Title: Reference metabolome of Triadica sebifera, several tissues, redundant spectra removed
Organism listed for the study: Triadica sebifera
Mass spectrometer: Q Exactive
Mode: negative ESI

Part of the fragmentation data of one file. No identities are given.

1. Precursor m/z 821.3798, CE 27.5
59.0125[25]
71.0126[20]
83.0492[8]
85.0283[6]
87.0073[5]
89.0232[16]
95.0126[4]
96.9590[5]
97.0646[5]
101.0234[16]
107.0127[5]
113.0234[7]
114.9329[5]
123.0078[6]
125.0235[20]
151.1122[14]
169.0134[23]
169.1227[71]
209.1178[70]
210.1214[8]
211.1345[11]
212.1366[5]
213.1130[12]
221.0661[4]
227.1280[8]
301.0001[9]
397.1338[10]
821.3830[100]

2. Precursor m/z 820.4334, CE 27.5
61.9870[100]
80.9638[3]
96.9589[2]
820.4226[2]

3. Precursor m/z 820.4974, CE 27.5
78.9577[9]
79.9561[5]
80.9639[7]
94.9797[5]
96.9589[100]
209.1177[6]
241.1449[4]
279.2334[5]
291.1969[3]
292.1997[2]
293.2136[3]
728.4499[3]
746.4582[2]

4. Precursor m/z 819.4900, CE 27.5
59.0126[6]
61.9870[8]
71.0124[5]
78.9576[2]
89.0232[2]
96.9589[19]
97.0647[2]
101.0232[5]
109.0649[6]
135.0809[2]
161.0443[2]
163.1116[2]
171.1021[3]
207.1020[9]
209.1174[2]
211.1331[3]
225.1128[4]
235.0824[5]
253.0926[9]
269.1539[2]
277.1847[4]
277.2171[100]
278.2206[8]
287.1654[19]
305.1756[27]
721.4195[4]
801.4858[6]

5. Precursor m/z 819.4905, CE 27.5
59.0126[16]
61.9871[94]
71.0125[10]
89.0229[8]
96.9589[23]
97.0648[10]
101.0232[8]
109.0647[15]
113.0232[5]
135.0805[7]
163.1119[9]
171.1015[8]
185.1174[6]
207.1019[32]
209.1178[5]
217.1602[5]
225.1124[9]
253.0927[21]
277.1821[10]
277.2173[100]
278.2203[5]
287.1655[57]
293.2117[5]
305.1760[77]
306.1791[5]
541.2661[5]
721.4162[9]
801.4805[10]

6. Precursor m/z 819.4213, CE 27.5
59.0124[4]
61.9870[91]
71.0126[14]
78.9847[7]
79.9561[16]
80.9639[100]
87.0074[4]
94.9796[34]
101.0232[5]
106.9795[4]
111.0802[4]
122.9744[4]
125.0233[5]
134.9746[5]
148.9903[8]
152.9854[5]
164.9855[14]
197.1178[9]
209.1176[7]
211.1336[5]
225.0071[20]
253.0930[8]
277.2169[7]
289.1808[4]
291.1968[35]
293.2118[9]
309.2068[17]
819.4205[97]

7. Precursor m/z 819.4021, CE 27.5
59.0125[16]
71.0125[14]
73.0281[2]
83.0490[6]
85.0283[3]
87.0075[3]
89.0232[13]
97.0282[2]
101.0232[10]
113.0233[7]
119.0339[2]
125.0234[5]
161.0446[2]
163.1120[4]
165.1273[2]
179.0551[3]
183.1380[5]
209.1177[100]
210.1213[5]
211.1333[70]
212.1366[3]
227.1282[13]
235.0818[5]
379.1246[5]
397.1348[31]
415.1458[8]

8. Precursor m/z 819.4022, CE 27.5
59.0125[20]
71.0125[17]
73.0282[3]
83.0490[5]
85.0283[5]
87.0074[4]
89.0232[14]
101.0232[12]
113.0234[7]
119.0339[4]
125.0236[6]
143.0343[3]
161.0446[3]
163.1115[4]
165.1273[2]
179.0553[4]
183.1384[7]
209.1178[100]
210.1212[5]
211.1334[87]
212.1373[4]
227.1285[13]
235.0822[5]
379.1249[4]
397.1352[36]
398.1379[3]
415.1460[10]
609.2804[2]

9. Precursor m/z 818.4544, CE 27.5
61.9870[100]

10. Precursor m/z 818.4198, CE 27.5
61.9870[100]

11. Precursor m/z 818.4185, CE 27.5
61.9870[100]
300.9991[2]

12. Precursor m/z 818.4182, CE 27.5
61.9870[100]

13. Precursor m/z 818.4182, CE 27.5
61.9870[100]

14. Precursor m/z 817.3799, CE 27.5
59.0125[47]
61.9870[100]
80.9641[2]
96.9920[2]
141.0160[23]
277.2177[3]
397.1346[6]

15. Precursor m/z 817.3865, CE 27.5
59.0126[27]
71.0126[26]
83.0488[5]
85.0282[7]
87.0075[6]
89.0232[17]
97.0284[5]
101.0232[17]
109.0647[11]
113.0234[10]
119.0339[6]
125.0233[8]
163.1120[11]
179.0551[5]
207.1020[23]
209.1177[100]
210.1202[6]
211.1334[26]
225.1127[22]
227.1287[10]
383.2226[5]
397.1350[30]
401.2330[9]
415.1459[9]
419.2443[7]
799.3759[21]
800.3748[5]
817.3845[14]

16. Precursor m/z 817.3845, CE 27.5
59.0125[100]
61.9871[27]
71.0126[4]
89.0235[2]
101.0236[2]
125.0237[3]
141.0160[53]
197.1177[5]
277.2177[7]
309.2084[2]
359.2196[5]
397.1353[13]
415.1451[3]
419.1194[2]
437.1273[4]
817.3854[2]

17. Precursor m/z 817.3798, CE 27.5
59.0125[100]
61.9870[81]
71.0126[4]
101.0234[3]
125.0238[2]
141.0161[51]
207.1020[4]
239.1283[3]
277.2177[5]
359.2212[5]
397.1351[10]
415.1474[3]
419.1188[2]
437.1273[4]

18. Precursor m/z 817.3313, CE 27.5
59.0126[16]
71.0126[14]
73.0282[3]
83.0491[6]
85.0283[5]
87.0076[3]
89.0232[10]
96.9588[3]
101.0232[9]
113.0234[5]
125.0234[13]
134.0602[6]
163.1120[6]
169.0134[14]
209.1178[100]
210.1219[4]
227.1290[5]
235.0819[4]
293.0928[3]
299.9910[8]
300.9988[7]
397.1349[21]
415.1442[4]
694.2620[23]
695.2619[4]
753.2774[11]
785.3042[8]
799.3777[5]

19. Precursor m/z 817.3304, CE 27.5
59.0125[21]
71.0125[22]
73.0281[6]
85.0282[9]
89.0232[7]
101.0232[11]
106.0650[6]
113.0232[7]
122.0600[9]
125.0234[11]
134.0601[37]
150.0676[11]
152.0708[6]
169.0133[13]
179.1070[10]
213.1024[7]
267.1129[10]
293.0929[7]
305.0942[6]
340.1452[15]
384.1348[9]
398.1498[8]
655.4075[27]
694.2612[10]
753.2771[100]
754.2805[23]
785.3032[72]
786.3060[18]

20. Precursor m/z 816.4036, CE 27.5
59.0126[2]
61.9870[100]

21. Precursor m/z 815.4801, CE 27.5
59.0125[4]
71.0126[3]
75.0075[5]
78.9577[11]
83.0489[2]
96.9686[3]
152.9946[3]
163.1120[3]
171.1019[5]
209.1177[100]
210.1211[5]
227.1287[12]
235.0817[4]
241.0107[8]
253.0931[7]
255.2328[7]
277.2173[75]
278.2230[7]
445.2118[3]
725.3907[10]
797.4105[5]

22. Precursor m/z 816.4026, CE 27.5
59.0125[10]
61.9870[100]
141.0159[6]

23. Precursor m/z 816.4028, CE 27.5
61.9870[100]

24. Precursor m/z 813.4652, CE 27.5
59.0126[24]
60.9918[19]
71.0126[6]
78.9578[37]
80.9640[6]
88.9868[87]
89.0231[16]
96.9683[9]
97.0284[6]
101.0232[5]
109.0648[35]
135.0806[6]
152.9951[8]
163.1122[23]
181.1223[5]
207.1021[100]
209.1179[26]
225.1128[34]
235.0823[5]
241.0115[15]
253.0928[15]
255.2327[20]
277.2171[89]
278.2209[5]
443.1920[5]
461.2035[11]
721.4173[35]
722.4188[5]

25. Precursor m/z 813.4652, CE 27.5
59.0126[24]
60.9918[19]
71.0126[6]
78.9578[37]
80.9640[6]
88.9868[87]
89.0231[16]
96.9683[9]
97.0284[6]
101.0232[5]
109.0648[35]
135.0806[6]
152.9951[8]
163.1122[23]
181.1223[5]
207.1021[100]
209.1179[26]
225.1128[34]
235.0823[5]
241.0115[15]
253.0928[15]
255.2327[20]
277.2171[89]
278.2209[5]
443.1920[5]
461.2035[11]
721.4173[35]
722.4188[5]

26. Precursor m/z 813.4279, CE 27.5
60.9918[19]
87.0076[3]
88.0029[4]
88.9868[100]
89.0232[18]
209.1177[4]

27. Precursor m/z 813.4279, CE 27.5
59.0125[7]
61.9870[11]
71.0125[4]
75.0075[2]
83.0490[6]
96.9587[2]
101.0231[3]
123.0080[2]
125.0232[7]
163.1116[5]
165.1276[3]
166.9981[3]
169.0135[8]
209.1177[100]
210.1210[5]
227.1289[15]
235.0833[3]
245.1906[2]
253.0929[7]
263.2014[2]
289.1810[8]
300.9990[6]
307.1906[13]
445.2097[2]
452.0298[2]

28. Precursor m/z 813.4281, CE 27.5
60.9918[18]
87.0076[3]
88.0027[3]
88.9868[100]
89.0232[18]
277.2178[3]

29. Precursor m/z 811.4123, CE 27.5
60.9918[20]
87.0075[3]
88.0027[3]
88.9868[100]
89.0232[17]

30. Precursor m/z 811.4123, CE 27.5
60.9918[17]
87.0075[3]
88.0027[4]
88.9868[100]
89.0232[14]
209.1176[10]
237.1487[3]
277.2176[7]
811.4243[2]

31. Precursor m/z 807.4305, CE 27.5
59.0124[13]
61.9870[14]
71.0125[24]
78.9576[8]
80.9640[10]
96.9588[11]
99.0075[12]
101.0233[10]
109.0650[9]
163.1119[11]
171.1018[25]
181.1226[13]
199.1335[14]
207.1020[48]
209.1183[9]
225.1129[59]
243.1241[9]
253.0925[12]
255.2332[13]
277.2175[100]
278.2207[17]
397.1338[10]
461.2055[13]
479.2140[11]
721.4166[12]
739.4291[38]
771.4522[18]
807.4294[13]

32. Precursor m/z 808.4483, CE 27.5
59.0125[5]
61.9872[2]
71.0126[3]
82.9529[67]
83.0239[5]
83.0489[3]
84.0078[100]
84.9499[25]
99.9126[2]
101.0233[3]
171.1022[6]
172.1048[3]
209.1177[94]
210.1216[7]
227.1283[10]
253.0927[6]
277.2175[45]
278.2206[5]
411.7187[2]
441.5066[2]
716.3098[2]

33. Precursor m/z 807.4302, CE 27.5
61.9870[22]
78.9579[36]
101.0237[12]
125.0236[42]
166.9040[16]
169.0142[73]
171.1023[14]
209.1180[100]
211.1331[20]
227.1279[24]
253.0936[19]
273.0026[15]
277.1126[14]
293.2127[85]
300.9995[61]
397.4060[14]
445.2080[16]
807.4230[29]

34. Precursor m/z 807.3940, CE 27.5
59.0125[18]
61.9870[9]
71.0125[13]
88.9867[25]
89.0233[8]
96.9589[16]
99.9248[8]
101.0232[7]
109.0647[7]
116.9274[100]
123.0076[6]
125.0232[18]
169.0132[25]
197.1172[7]
207.1015[25]
209.1176[63]
211.1329[11]
225.1133[9]
227.1290[15]
235.0819[7]
253.0927[17]
300.9991[16]
325.2013[29]
327.2170[36]
461.2011[7]
771.4127[21]
772.4254[6]
807.3946[24]

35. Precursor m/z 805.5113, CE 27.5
59.0125[3]
71.0125[2]
101.0233[3]
195.1384[9]
223.1335[6]
253.0928[15]
275.2018[6]
293.2123[100]
294.2156[7]

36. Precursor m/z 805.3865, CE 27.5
59.0125[15]
71.0125[14]
73.0282[3]
83.0489[6]
85.0282[2]
87.0075[3]
89.0232[12]
96.9587[3]
101.0232[11]
113.0234[6]
119.0339[3]
125.0233[7]
161.0445[3]
163.1121[4]
165.1277[3]
169.0133[4]
169.1225[6]
179.0553[4]
197.1176[66]
209.1176[100]
210.1210[5]
227.1283[14]
235.0820[4]
300.9981[3]
379.1243[4]
397.1348[31]
398.1382[3]
415.1454[9]

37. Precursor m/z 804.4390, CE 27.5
61.9870[100]
80.9639[2]

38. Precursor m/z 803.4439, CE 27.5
59.0124[22]
61.9869[20]
71.0125[53]
78.9578[15]
79.9560[47]
80.9640[100]
94.9797[21]
96.9588[71]
101.0234[18]
109.0646[14]
125.0236[24]
164.9855[15]
169.0135[14]
171.1022[33]
197.1169[18]
207.1025[32]
209.1179[95]
211.1334[61]
225.0065[29]
225.1125[30]
227.1280[15]
253.0932[34]
273.1706[19]
274.1738[15]
289.1800[18]
291.1976[27]
300.9969[16]
309.2080[36]

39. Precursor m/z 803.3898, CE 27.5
59.0125[5]
61.9870[58]
71.0125[5]
75.0073[2]
78.9176[35]
78.9577[4]
79.9561[51]
80.9639[80]
83.0491[2]
89.0232[2]
94.9796[2]
95.9508[2]
96.9589[49]
101.0230[4]
109.0647[3]
125.0959[2]
163.1120[2]
207.1015[4]
209.1175[18]
211.1334[5]
225.0070[4]
225.1124[2]
247.0943[6]
277.2176[30]
278.2223[2]
397.1322[2]
785.3768[5]
803.3896[100]

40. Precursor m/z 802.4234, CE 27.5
61.9870[100]
79.9560[3]
80.9639[4]

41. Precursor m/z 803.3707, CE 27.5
59.0125[13]
71.0125[15]
73.0281[5]
83.0126[2]
85.0282[6]
89.0232[8]
101.0233[15]
113.0233[6]
119.0336[3]
177.1280[3]
221.1179[4]
401.1816[100]
402.1844[9]

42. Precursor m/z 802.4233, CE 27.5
61.9870[100]

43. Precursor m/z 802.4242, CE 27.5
61.9870[100]
209.1181[3]
277.2172[2]

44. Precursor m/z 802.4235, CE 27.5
61.9870[100]
209.1177[4]
277.2172[3]

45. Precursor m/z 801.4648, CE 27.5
59.0125[2]
61.9870[100]
78.9578[6]
80.9641[2]
201.1127[4]
209.1180[6]
253.0928[3]
277.2169[14]
278.2203[2]
567.0825[2]

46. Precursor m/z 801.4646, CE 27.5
59.0125[6]
61.9871[100]
71.0127[3]
78.9579[4]
80.9640[4]
171.1005[3]
201.1128[10]
209.1180[20]
227.1288[3]
235.0806[3]
277.2172[27]
289.1794[5]
293.2113[4]
566.2529[2]

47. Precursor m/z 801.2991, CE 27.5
59.0126[32]
71.0126[27]
89.0230[18]
101.0233[16]
125.0234[17]
134.0602[39]
158.0239[19]
160.0396[33]
169.0135[25]
190.0501[50]
192.0660[25]
209.1176[41]
210.1212[19]
229.0975[38]
241.0977[28]
257.1291[20]
281.0934[21]
283.1087[41]
300.9995[18]
305.0937[22]
337.1195[36]
403.1524[17]
485.1575[10]
517.1832[23]
519.1982[24]
769.2723[100]
770.2752[21]
801.2943[51]

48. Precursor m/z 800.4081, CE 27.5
61.9870[100]

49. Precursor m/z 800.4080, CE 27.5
61.9870[100]

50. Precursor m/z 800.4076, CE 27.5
61.9870[100]

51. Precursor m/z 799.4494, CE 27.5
72.9918[4]
75.0075[100]
78.9577[7]
80.9639[8]
96.9685[2]
201.1125[5]
209.1177[12]
241.0118[3]
255.2326[4]
277.2173[13]
781.4067[3]
